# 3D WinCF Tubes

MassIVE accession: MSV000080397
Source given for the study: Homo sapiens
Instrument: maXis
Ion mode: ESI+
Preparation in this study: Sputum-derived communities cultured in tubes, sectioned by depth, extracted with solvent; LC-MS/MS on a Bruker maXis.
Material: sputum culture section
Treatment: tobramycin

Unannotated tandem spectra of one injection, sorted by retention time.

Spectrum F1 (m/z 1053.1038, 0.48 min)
922.0086 100, 923.0071 24, 132.1007 12, 924.0076 7, 922.1049 6, 175.0000 3,
922.1699 3, 448.6874 3, 921.8062 3, 724.8182 3, 220.0363 2

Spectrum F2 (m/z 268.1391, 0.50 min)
137.0439 100, 152.0555 15, 86.0961 10, 135.0291 10, 110.0369 8, 103.0519 7,
138.0471 7, 119.0309 6, 94.0356 5, 211.1116 5, 92.0247 5, 132.0970 4,
153.0663 4, 165.0197 4, 134.0926 4, 121.0652 3, 110.0647 3, 120.0148 3,
136.0635 3, 153.0406 3

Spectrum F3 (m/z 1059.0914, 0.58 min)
138.0900 100, 121.0625 73, 922.0150 22, 122.0688 18, 923.0060 14, 139.0942 13,
120.0806 8, 322.0556 8, 93.0669 8, 103.0533 6, 924.0294 6, 922.9380 5

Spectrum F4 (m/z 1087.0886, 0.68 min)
922.0079 100, 923.0074 17, 322.0520 16, 166.0859 11, 922.1830 8, 322.1011 7,
190.0032 7, 112.8913 6, 166.0556 6, 306.0748 5, 307.0457 5

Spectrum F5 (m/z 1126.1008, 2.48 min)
205.0964 100, 188.0697 75, 922.0073 18, 189.0721 12, 206.0991 9, 227.0793 8,
923.0038 6, 702.6899 6, 1005.3922 6, 142.0667 5, 190.0746 5, 376.0622 5,
943.2712 5, 305.0829 5, 740.1622 5, 939.7945 5, 174.9950 5, 447.0598 5,
131.8555 4, 742.2295 4, 183.0562 4, 207.1568 4, 146.0616 4, 80.1002 4,
428.2065 4, 926.1938 4, 188.0088 4, 189.0045 4, 923.9991 4, 168.0675 4,
147.0617 4, 764.0663 4, 135.0981 4, 375.1376 4, 464.0941 4, 943.9839 4

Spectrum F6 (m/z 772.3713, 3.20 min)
358.1966 100, 772.3708 60, 286.1387 32, 226.1173 27, 359.1992 26, 414.1892 25,
256.0955 21, 327.1366 20, 415.1817 20, 261.1429 19, 487.2446 18, 168.0700 17,
268.1254 17, 143.0777 17, 388.1892 17, 468.5452 17, 387.1798 16, 216.9635 16,
246.0701 16, 626.3211 16, 340.1910 16, 199.1053 15, 625.3149 15, 610.9683 15,
345.2200 15, 101.0739 14, 277.1570 14, 370.1567 14, 515.2604 14, 173.0910 14,
181.0953 14, 357.1388 14, 345.1794 13, 470.1817 13, 488.2494 13, 513.2338 13

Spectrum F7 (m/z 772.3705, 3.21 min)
358.1952 100, 772.3696 34, 211.1436 14, 286.1381 13, 488.2395 13, 770.3076 12,
399.1507 12, 135.1698 11, 500.2651 10, 174.0652 9, 261.1572 9, 484.2547 9,
355.1591 9, 625.3151 9, 224.1546 9, 427.2483 9, 341.1875 9, 183.1519 9,
232.0805 9, 416.2079 9, 415.1855 8, 112.0508 8, 511.2521 8, 435.7045 8,
478.2677 8, 512.3224 8, 287.1443 8, 242.1103 8, 523.2868 8, 227.1005 8,
381.1559 8, 161.0123 7, 283.1758 7, 699.3000 7, 760.2955 7, 359.2034 7

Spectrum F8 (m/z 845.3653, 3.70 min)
635.2638 100, 341.1416 80, 636.2650 73, 470.1885 44, 313.1545 35, 618.2391 35,
230.1126 31, 552.2391 30, 680.2874 28, 258.1114 27, 229.1523 25, 617.2535 23,
401.1232 23, 231.1103 21, 551.2535 20, 213.0861 20, 810.3574 20, 440.2160 19,
518.2968 19, 572.2167 19, 167.0997 18, 600.2208 18, 838.3623 18, 243.0267 17,
682.3253 17, 314.1631 17, 424.1901 17, 341.1984 17, 452.1763 17, 672.5573 17,
274.0976 16, 290.0833 16, 342.1506 16, 340.8864 16, 616.6907 16, 800.6763 16

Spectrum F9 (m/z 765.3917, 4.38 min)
302.1497 100, 303.1541 53, 226.1503 32, 555.2955 31, 436.2628 22, 227.1572 20,
576.8574 19, 254.1535 16, 371.1898 15, 556.2936 15, 642.7227 14, 169.9927 14,
464.2529 14, 215.1314 13, 465.2526 13, 67.9956 13, 155.0797 13, 285.1629 13,
472.1948 13, 203.0770 12, 341.9185 12, 485.1652 12, 150.9756 12, 104.1081 11,
86.0568 11, 264.9214 11, 392.1350 11, 410.2741 11, 308.1701 11, 183.1609 11,
390.9904 11, 480.1213 11, 449.1675 10, 528.9039 10, 301.1546 10, 545.6659 10

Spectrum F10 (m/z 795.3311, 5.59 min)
409.1610 100, 410.1586 17, 116.0676 14, 410.2787 14, 169.0560 10, 193.9723 9,
409.2338 9, 472.1928 8, 163.1027 7, 388.1738 7, 560.2597 7, 746.8563 7,
365.1487 7, 741.0009 7, 140.0598 7, 477.1970 7, 533.3299 7, 295.0835 7,
463.0883 7, 631.1999 7, 660.0128 7, 410.2285 7, 322.9117 6, 407.2383 6,
408.2318 6, 565.0078 6, 396.0422 6, 472.7113 6, 293.2016 6, 565.0834 6,
778.5303 6, 134.9943 6, 344.9839 6, 409.2196 6, 582.2178 6, 640.4376 6

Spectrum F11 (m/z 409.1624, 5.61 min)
409.1600 100, 95.0839 17, 172.0375 8, 121.0762 8, 160.0202 7, 207.0024 7,
207.1140 7, 309.0750 7, 238.1493 7, 98.9765 7, 87.0408 7, 99.0378 7,
353.1955 6, 308.9737 6, 146.0535 6, 245.0766 6, 354.1600 6, 190.0470 6,
195.1091 6, 239.1319 6, 325.2126 6, 159.1362 5, 357.2417 5, 107.0844 5,
191.1092 5, 219.0769 5, 364.2983 5, 207.1340 5, 309.1659 5, 179.0335 5,
276.9918 5, 323.2226 5, 176.0564 4, 225.0815 4, 260.1036 4, 289.1017 4

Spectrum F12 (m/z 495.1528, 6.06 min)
437.1900 100, 438.1992 47, 150.0417 13, 156.0417 13, 365.0875 12, 119.0829 11,
123.1166 11, 326.2921 11, 122.0953 11, 438.2975 11, 84.0749 10, 277.0643 10,
201.0482 10, 303.1137 10, 352.1499 10, 439.1844 9, 98.9764 9, 124.9942 8,
382.9976 8, 451.9186 8, 153.0491 8, 379.1831 8, 178.8897 8, 259.0641 7,
411.0194 7, 185.0219 7, 325.2158 7, 382.0451 7, 265.0703 7, 241.0413 7,
440.4225 7, 202.1122 7, 451.2470 6, 133.0840 6, 327.1976 6, 161.1990 6

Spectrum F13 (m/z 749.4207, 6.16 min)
437.1936 100, 438.1937 17, 184.0711 15, 334.3283 12, 606.5527 12, 135.0751 11,
416.2187 11, 503.8320 10, 669.1341 10, 619.1466 9, 317.6961 9, 457.2931 9,
337.2301 9, 185.0680 9, 268.2744 9, 439.2014 9, 243.1726 8, 206.9652 8,
224.0120 8, 287.9898 8, 335.2233 8, 398.4906 8, 542.0645 8, 86.0919 8,
165.1629 7, 232.0716 7, 437.2497 7, 647.0696 7, 440.5146 7, 558.9475 7,
361.2722 7, 437.9466 7, 310.3027 7, 531.8708 7, 566.1279 7, 615.1125 7

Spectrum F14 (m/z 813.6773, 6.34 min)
184.0725 100, 209.0093 17, 778.4640 15, 509.9771 15, 701.0524 14, 207.9983 14,
631.9644 14, 123.0837 13, 718.0917 13, 98.0531 13, 236.9759 13, 445.8042 13,
554.1926 12, 218.9828 12, 340.2852 12, 553.9166 12, 611.9962 12, 419.1236 12,
527.0320 12, 703.7656 12, 395.4057 11, 606.0016 11, 655.2722 11, 726.5542 11,
616.8841 11, 213.1594 11, 551.5108 11, 437.0131 11, 567.3965 11, 659.0686 11,
185.0846 10, 238.1493 10, 562.2471 10, 657.5742 10, 371.1367 10, 600.3094 10

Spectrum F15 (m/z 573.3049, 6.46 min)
313.2747 100, 314.2756 22, 155.0114 16, 393.2412 16, 335.0782 13, 261.0421 12,
129.1034 11, 282.2827 11, 455.1107 11, 184.0687 10, 232.1261 10, 239.2333 10,
143.0872 10, 322.2653 10, 98.0944 10, 173.0204 10, 175.1475 10, 457.2122 10,
257.2449 9, 95.0819 9, 571.2553 9, 244.8991 8, 293.2559 8, 377.1297 8,
488.2353 8, 371.1556 8, 152.1505 8, 199.9590 8, 271.9563 8, 363.1039 8,
387.3086 8, 98.9765 7, 185.0761 7, 230.0983 7, 358.8401 7, 412.8230 7

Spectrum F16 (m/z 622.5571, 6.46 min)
322.2728 100, 323.2762 20, 265.8736 11, 324.2775 11, 216.2409 10, 308.0273 10,
184.0768 9, 557.3038 9, 529.1146 9, 423.1741 9, 418.9402 8, 346.1181 8,
321.1493 8, 325.1801 8, 389.9301 8, 457.9947 8, 505.0418 8, 561.1443 8,
353.2887 7, 240.2828 7, 322.7270 7, 484.9861 7, 252.9275 7, 279.1662 7,
498.8958 7, 591.4388 7, 260.0329 6, 227.0090 6, 263.8646 6, 200.8961 6,
283.2831 6, 357.1701 6, 474.2119 6, 234.2844 6, 493.3481 6, 571.1097 6

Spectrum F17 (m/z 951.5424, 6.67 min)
498.2557 100, 496.3389 95, 497.3435 47, 499.2540 42, 185.0748 22, 184.0732 21,
498.3227 17, 476.2749 16, 470.2202 14, 104.1061 14, 476.3437 14, 167.9771 13,
498.3381 13, 350.2090 13, 393.3168 13, 479.3593 13, 420.3406 12, 388.1028 12,
438.1963 12, 519.3270 12, 471.6869 11, 279.2722 11, 861.4598 11, 437.2077 11,
492.9239 11, 518.3233 10, 724.5131 10, 274.0844 10, 477.2726 10, 644.2707 10,
783.5735 10, 536.9113 10, 580.1707 10, 614.1904 10, 378.2468 10, 664.3497 10

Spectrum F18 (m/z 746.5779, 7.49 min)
184.0728 100, 603.5357 14, 605.5488 12, 265.2497 7, 607.5534 7, 306.2750 6,
186.1730 6, 210.1142 6, 311.3155 6, 606.5569 6, 104.1061 5, 546.3680 5,
312.1438 5, 92.0573 5, 171.1222 5, 478.3376 5, 133.1025 5, 124.9987 5,
607.6939 5, 339.2946 5, 123.1189 5, 185.0777 5, 249.2517 5, 308.1355 5,
605.2040 5, 341.2943 4, 461.3105 4, 111.1123 4, 603.6038 4, 604.5361 4,
83.0881 4, 180.1737 4, 135.1151 4, 605.6833 4, 391.2346 4, 512.3138 4

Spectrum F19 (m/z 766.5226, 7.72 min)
184.0726 100, 589.4789 55, 507.4018 51, 186.0767 41, 607.4918 36, 185.0766 32,
627.5361 24, 146.9799 21, 439.3136 19, 608.4890 19, 173.0177 18, 762.5888 15,
508.4032 15, 277.2128 14, 628.5306 14, 625.5104 14, 143.0800 13, 129.0695 13,
365.3155 13, 630.3995 13, 763.6047 13, 295.2232 12, 124.9964 12, 163.1431 12,
193.0347 12, 161.1334 11, 390.1106 11, 599.4976 11, 756.5786 11, 120.9650 11,
164.0025 11, 649.4236 11, 179.1398 11, 452.3160 11, 285.3040 11, 233.1477 11

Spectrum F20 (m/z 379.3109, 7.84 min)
379.3121 100, 182.0819 16, 183.0925 12, 321.3343 7, 179.1583 7, 196.0985 7,
192.1381 7, 170.9971 6, 307.2321 6, 264.2714 6, 191.0759 5, 157.0266 5,
204.0781 5, 310.1786 5, 331.3058 5, 129.0310 5, 184.0065 5, 209.1095 5,
265.1673 5, 195.0949 5, 210.9648 5, 181.0764 5, 343.2282 4, 312.3331 4,
344.2232 4, 153.8370 4, 374.8985 4, 343.3055 3

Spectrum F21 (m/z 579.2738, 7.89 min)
579.2710 100, 395.3675 16, 561.2759 16, 462.3738 16, 192.1161 15, 107.0884 14,
121.0957 14, 203.1224 14, 477.2336 14, 439.3385 14, 179.0253 13, 576.4160 13,
109.1035 13, 119.0851 12, 321.3023 12, 173.0412 12, 159.0784 11, 264.2578 11,
341.2389 11, 562.2615 11, 577.2109 11, 301.1443 11, 440.2223 11, 553.0974 11,
321.2397 11, 408.3559 11, 482.5069 11, 184.0714 11, 256.2609 11, 291.1388 11,
445.1969 11, 286.0297 10, 447.3999 10, 544.3806 10, 562.3831 10, 296.2898 10

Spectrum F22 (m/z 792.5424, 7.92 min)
184.0726 100, 605.5519 44, 606.5538 31, 615.5039 18, 607.5466 16, 265.2518 15,
185.0786 12, 493.3866 12, 606.6142 11, 756.5257 11, 352.2920 11, 186.0762 11,
339.2896 10, 478.3377 10, 171.1144 9, 351.2518 9, 651.5358 9, 76.8844 9,
104.1052 9, 93.0652 8, 267.2693 8, 164.0115 8, 737.5471 8, 427.1254 8,
436.2155 8, 184.1066 8, 609.5249 8, 167.1770 8, 106.0542 7, 485.1526 7,
111.1123 7, 192.0020 7, 305.2879 7, 655.6333 7, 595.3759 7, 616.5150 7

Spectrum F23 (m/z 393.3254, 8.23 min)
393.3243 100, 184.0740 20, 125.0013 16, 264.2706 15, 121.0608 11, 252.1503 11,
185.0761 10, 108.0017 9, 98.9784 9, 304.1357 9, 248.1043 9, 183.0880 9,
324.2488 9, 100.0453 8, 178.0586 8, 182.0812 8, 353.2812 8, 291.1593 8,
179.0839 8, 197.0965 8, 140.0456 8, 320.1384 8, 140.0668 7, 292.2274 7,
375.3339 7, 149.0232 7, 202.1095 7, 253.2184 7, 301.2065 6, 340.3546 6,
195.0911 6, 135.0774 5, 314.2862 5, 184.1146 5, 354.2982 4, 78.9656 4

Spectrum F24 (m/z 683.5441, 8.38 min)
353.2652 100, 354.2705 18, 355.2710 14, 221.1148 13, 109.1023 10, 626.2902 8,
210.1056 7, 399.3642 7, 177.1024 7, 226.0367 7, 89.0534 6, 146.0006 6,
333.2412 6, 354.3322 6, 551.3334 6, 238.2290 5, 185.0762 5, 538.5021 5,
352.3405 5, 305.1767 5, 314.7904 5, 461.2123 5, 503.3618 5, 567.2306 5,
663.4324 5, 224.1281 5, 489.3650 5, 681.4559 5, 131.0851 5, 377.3161 5,
328.8468 4, 158.1172 4, 567.4673 4, 679.4111 4, 350.2615 4, 356.7046 4

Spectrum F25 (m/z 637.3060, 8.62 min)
581.2432 100, 525.1790 46, 337.0225 40, 393.0868 36, 582.2446 33, 637.3034 17,
526.1874 14, 239.0448 11, 469.1237 11, 583.2441 8, 147.1154 7, 394.0887 7,
295.1078 6, 184.0715 6, 264.2688 6, 470.1149 4, 91.0512 4, 163.0162 4,
338.0243 4, 283.0695 3, 584.2606 3, 260.9946 3, 581.3399 3, 527.1840 3,
283.1029 3, 250.2574 2, 187.0558 2, 339.0291 2, 149.1230 2, 227.0549 2,
413.0675 2, 311.1056 2, 105.0734 2, 106.0749 2, 278.3337 2, 338.3340 2

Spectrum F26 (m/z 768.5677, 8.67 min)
184.0727 100, 146.9813 19, 768.5790 12, 627.5327 10, 164.0076 9, 341.3048 8,
185.0781 7, 561.5175 7, 708.4835 7, 579.5214 6, 625.5167 6, 551.5012 6,
628.5300 6, 709.5157 6, 441.2291 6, 631.5626 5, 85.0989 5, 179.8779 5,
563.5375 5, 707.4900 5, 707.5314 5, 183.9559 5, 602.5330 5, 629.5488 5,
95.0820 5, 151.1495 5, 120.9648 5, 497.3707 5, 389.3149 5, 122.1066 4,
279.1468 4, 592.3637 4, 171.1095 4, 211.1821 4, 229.7521 4, 389.2874 4

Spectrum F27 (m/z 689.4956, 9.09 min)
184.0739 100, 689.4942 36, 687.4756 27, 184.1033 22, 551.4954 17, 235.1740 14,
117.0871 14, 466.7748 14, 233.1754 13, 686.6068 13, 110.0588 12, 591.4976 11,
143.0708 11, 247.2412 11, 647.7430 11, 353.2518 11, 349.2023 10, 550.4835 10,
686.4648 10, 184.9817 10, 559.4088 10, 333.1943 10, 634.4407 10, 125.0010 10,
166.0584 10, 251.2298 10, 576.4958 10, 347.1771 9, 487.3194 9, 185.0733 9,
282.2772 9, 338.2716 9, 314.2725 9, 329.2586 9, 448.3430 9, 687.6646 9

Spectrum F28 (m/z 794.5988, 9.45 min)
184.0719 100, 185.0750 14, 606.5505 12, 651.5316 11, 147.9839 8, 794.6082 7,
605.5447 6, 652.5384 6, 339.2853 6, 608.5584 6, 146.9830 6, 178.1169 5,
191.1172 5, 591.5626 5, 135.1189 5, 165.1270 5, 545.5128 5, 151.1076 5,
792.5568 5, 533.3890 4, 611.5283 4, 655.5643 4, 790.5631 4, 413.2146 4,
535.4431 4, 665.5134 4, 117.0891 4, 126.0877 4, 310.3199 4, 79.0486 4,
105.0737 4, 599.2375 4, 120.9675 4, 314.2829 4, 379.3263 4, 542.4806 4

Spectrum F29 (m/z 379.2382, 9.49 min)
251.0816 100, 308.1542 30, 252.0862 21, 309.1539 8, 223.0835 7, 291.1462 4,
224.0871 4, 253.0945 3, 250.0826 3, 264.2653 3, 311.1623 3, 239.0767 2,
234.0808 2, 265.1074 2, 310.1635 2, 226.0817 2, 192.0806 2, 275.1687 2,
290.0244 2, 253.9150 2, 208.0772 2, 237.1068 2, 237.0830 2, 188.1038 2,
225.1203 2, 241.1960 2

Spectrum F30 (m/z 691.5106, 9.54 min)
691.5103 100, 184.0707 68, 689.4999 26, 185.0734 24, 353.2367 19, 549.4794 14,
254.1936 13, 46.9933 13, 184.0964 12, 409.2515 12, 303.1970 11, 118.8965 11,
99.0695 10, 209.0868 10, 357.1326 10, 340.2814 10, 679.1467 10, 598.6056 10,
689.6565 10, 351.2182 9, 410.2664 9, 144.0447 9, 520.5125 9, 601.3859 9,
436.2693 9, 567.2921 9, 108.0823 8, 295.2302 8, 586.4124 8, 133.0841 8,
505.4038 8, 510.4658 8, 557.3884 8, 269.1738 8, 553.5046 8, 138.0556 8

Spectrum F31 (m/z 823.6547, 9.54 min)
184.0729 100, 423.3213 60, 424.3293 20, 305.9812 16, 185.0771 15, 441.3418 8,
442.3254 7, 306.9808 6, 783.5632 6, 765.4897 6, 265.9872 6, 763.4712 6,
266.9947 6, 756.5543 6, 109.1003 5, 766.4987 5, 639.4940 5, 763.5344 5,
821.5715 5, 464.3571 5, 611.1404 5, 205.0849 5, 85.1006 5, 760.6085 4,
185.7799 4, 163.1128 4, 280.2367 4, 336.3181 4, 370.7996 4, 753.5911 4,
820.6115 4, 101.0659 4, 425.3360 4, 86.0163 4, 283.9919 4, 578.5172 4

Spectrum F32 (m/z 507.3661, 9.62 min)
507.3654 100, 195.0969 29, 132.0977 28, 251.1219 22, 111.0433 18, 174.1442 17,
86.0957 16, 505.3844 16, 365.3616 15, 201.0457 15, 296.2560 14, 463.3411 14,
224.1283 14, 251.1447 13, 271.9763 13, 230.1408 12, 185.1520 12, 349.2729 12,
424.2384 12, 505.4803 12, 100.1071 11, 312.1441 11, 125.0833 11, 175.1503 11,
464.3600 11, 183.0778 11, 117.0914 11, 229.1377 11, 396.2601 11, 283.1964 11,
109.0975 10, 313.2760 10, 350.3436 10, 350.2655 10, 431.2273 10, 364.3478 9

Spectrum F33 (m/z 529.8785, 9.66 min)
339.2898 100, 493.3938 79, 229.1432 68, 102.0678 47, 230.1499 46, 494.3934 45,
166.0852 43, 110.1006 39, 223.1503 38, 254.1433 37, 133.0837 37, 400.1237 37,
89.0587 35, 117.0915 35, 487.3273 35, 527.4523 34, 221.1356 34, 265.2488 33,
278.2805 33, 340.2936 33, 528.2104 33, 127.1057 32, 151.1545 32, 155.1032 31,
199.1225 31, 525.2999 31, 136.1170 30, 314.2972 30, 107.0845 30, 247.2475 30,
391.1921 29, 526.5150 28, 135.1169 28, 500.0472 28, 227.1291 27, 246.1734 26

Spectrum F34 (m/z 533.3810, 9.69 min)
533.3821 100, 195.0923 17, 124.9342 16, 139.0757 16, 439.3470 16, 357.2677 15,
427.3305 15, 530.5511 14, 362.2483 14, 489.3471 14, 341.3124 14, 331.2373 13,
170.9687 13, 263.2385 13, 376.2779 13, 125.0964 13, 173.1171 13, 495.3954 13,
231.0642 12, 461.2504 12, 493.4230 12, 416.3969 12, 364.1804 12, 316.8285 12,
159.1110 11, 347.1321 11, 363.2251 11, 442.4148 11, 229.1404 11, 406.0856 11,
479.4510 11, 531.3299 11, 124.1156 11, 281.1958 11, 531.3683 11, 489.2767 10

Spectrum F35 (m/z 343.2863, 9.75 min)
184.0725 100, 264.2674 38, 96.0771 26, 124.9960 24, 297.3039 15, 86.0938 15,
83.0809 14, 181.0715 13, 267.2890 13, 341.3973 13, 166.0686 13, 122.0538 12,
327.1997 12, 265.2714 12, 185.0763 11, 285.1682 11, 150.0906 11, 256.2581 11,
266.2825 11, 214.1910 10, 272.2254 10, 97.0851 9, 303.1800 9, 341.1954 9,
133.0808 9, 163.1459 9, 210.1029 9, 341.3606 8, 282.2371 8, 324.1955 8,
283.2165 7, 295.1827 7, 341.2394 6, 194.1303 5

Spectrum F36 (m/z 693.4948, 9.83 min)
184.0706 100, 691.4789 33, 200.1240 30, 203.1235 28, 87.0413 26, 185.0740 24,
689.4858 21, 691.5144 20, 117.0853 18, 183.8341 18, 689.6629 18, 187.0990 16,
206.1394 16, 511.3557 16, 287.1773 16, 137.1019 15, 421.3440 15, 319.2163 15,
377.2502 15, 157.1314 14, 291.2086 14, 300.7892 14, 338.2309 14, 158.1196 14,
487.3571 14, 394.2598 14, 473.2599 13, 229.1554 13, 545.3725 13, 589.5742 13,
691.4305 12, 168.0365 12, 242.2805 12, 392.3518 12, 493.3170 12, 175.1325 11

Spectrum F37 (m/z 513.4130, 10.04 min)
513.4141 100, 102.0616 17, 402.2334 16, 455.1447 15, 280.3232 15, 292.9429 14,
318.7990 14, 132.1044 13, 233.1691 13, 257.2498 13, 281.2659 13, 368.7241 13,
230.1225 12, 135.1121 12, 195.0035 12, 397.3566 12, 481.3944 12, 253.2185 12,
269.0662 12, 497.4452 12, 492.3024 11, 155.0997 11, 495.3946 11, 270.0551 11,
365.2511 11, 124.0827 10, 252.0936 10, 466.3750 10, 247.1753 10, 152.0034 10,
470.5052 10, 257.2740 9, 365.1675 9, 283.1727 9, 268.3070 9, 370.3672 8

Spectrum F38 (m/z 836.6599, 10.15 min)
184.0726 100, 836.6533 38, 776.5782 19, 780.5518 17, 833.5997 15, 834.6665 14,
834.5533 12, 147.0715 12, 488.3150 10, 177.1369 10, 174.0524 10, 653.5961 10,
782.5555 10, 429.1823 10, 597.4768 10, 401.9906 10, 834.5926 10, 214.2114 9,
233.1481 9, 653.6401 9, 86.0948 9, 747.6665 9, 146.9810 9, 285.0325 9,
721.4625 9, 131.0352 8, 301.2276 8, 800.6215 8, 161.1134 8, 760.5928 8,
494.3824 8, 287.1912 8, 383.2784 8, 574.5167 8, 834.5688 8, 575.5063 8

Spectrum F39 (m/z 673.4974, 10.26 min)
673.5016 100, 671.4829 64, 313.2617 16, 335.2162 11, 206.1339 11, 670.4772 10,
235.1616 10, 157.1065 10, 453.3443 10, 669.6563 10, 314.2758 10, 663.8536 10,
255.1676 9, 99.0734 9, 277.2201 9, 227.1247 9, 233.1692 9, 670.5543 9,
151.1469 9, 221.1354 9, 329.3084 8, 474.4676 8, 199.2009 8, 341.1805 8,
377.8415 8, 671.5842 8, 322.2012 8, 612.3895 8, 544.4090 8, 562.4073 8,
158.0822 8, 542.4211 8, 307.2952 7, 404.0695 7, 515.3781 7, 669.1960 7

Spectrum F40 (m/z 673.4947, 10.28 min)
673.4987 100, 671.4829 84, 334.2762 26, 670.4848 25, 493.3793 22, 146.9760 20,
335.2201 20, 133.0979 17, 381.2688 16, 115.0760 15, 518.4241 15, 617.4989 15,
190.1130 14, 393.2701 14, 218.1306 14, 421.2668 14, 485.6826 14, 511.3965 14,
305.0865 13, 671.6064 13, 97.0988 13, 166.0506 12, 297.0913 12, 279.0999 12,
125.0654 12, 233.1206 12, 385.2928 12, 168.1423 11, 496.4306 11, 393.2319 11,
583.5952 11, 143.1040 11, 166.1095 11, 671.7181 11, 332.1825 11, 339.2849 11
